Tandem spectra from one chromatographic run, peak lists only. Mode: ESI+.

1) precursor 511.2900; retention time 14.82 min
++++ (60-100%): 339.289. ++ (5-25%): 340.293, 511.288, 155.010.

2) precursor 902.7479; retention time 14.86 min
++++ (60-100%): 786.768, 787.772, 284.294. +++ (25-60%): 312.326, 266.285, 184.074. ++ (5-25%): 768.757, 294.316, 804.782, 302.305.

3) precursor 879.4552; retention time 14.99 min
++++ (60-100%): 879.457, 184.073. ++ (5-25%): 198.975, 793.495, 92.048, 794.495, 782.745. + (0-5%): 316.022, 273.101, 211.191.

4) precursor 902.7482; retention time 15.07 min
++++ (60-100%): 786.769. +++ (25-60%): 284.295, 787.775, 312.326. ++ (5-25%): 266.284, 804.776, 184.074, 768.758, 294.316, 302.305.

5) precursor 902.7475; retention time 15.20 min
++++ (60-100%): 786.769, 787.771. +++ (25-60%): 284.295, 312.326, 266.284. ++ (5-25%): 184.073, 312.363, 768.758, 804.777, 294.316.

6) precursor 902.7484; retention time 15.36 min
++++ (60-100%): 786.770, 787.769, 284.295. +++ (25-60%): 266.285, 312.326. ++ (5-25%): 184.074, 768.756, 804.777, 294.315, 769.759.

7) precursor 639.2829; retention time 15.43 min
++++ (60-100%): 639.289, 552.273. +++ (25-60%): 535.271, 621.271, 579.256, 553.278, 283.263. ++ (5-25%): 580.261, 314.277, 595.292.

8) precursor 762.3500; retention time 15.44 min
++++ (60-100%): 184.074. +++ (25-60%): 677.372. ++ (5-25%): 185.077, 678.375.

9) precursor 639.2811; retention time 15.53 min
++++ (60-100%): 639.289, 552.273. +++ (25-60%): 621.270, 579.257, 535.270. ++ (5-25%): 553.275, 580.260, 536.274, 283.263, 595.293.

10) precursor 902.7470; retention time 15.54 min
++++ (60-100%): 786.772, 787.773. +++ (25-60%): 284.295, 312.326. ++ (5-25%): 266.284, 184.073, 768.761, 294.315, 804.777, 769.764.

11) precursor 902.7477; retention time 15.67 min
++++ (60-100%): 786.769. +++ (25-60%): 787.772, 284.295, 312.326. ++ (5-25%): 266.284, 184.074, 312.363, 768.762, 804.783, 294.316.

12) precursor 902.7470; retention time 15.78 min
++++ (60-100%): 786.770. +++ (25-60%): 787.773, 284.295, 312.327. ++ (5-25%): 266.285, 768.761, 804.779, 184.073, 302.306, 769.762.

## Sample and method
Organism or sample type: Nostoc punctiforme
Acquired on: Q Exactive
Preparation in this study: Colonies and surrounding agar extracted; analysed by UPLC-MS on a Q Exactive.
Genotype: wild type
Extract: colony and surrounding agar
Strain: ATCC 29133 (PCC 73102)
Study: Nostoc punctiforme ATCC 29133
Repository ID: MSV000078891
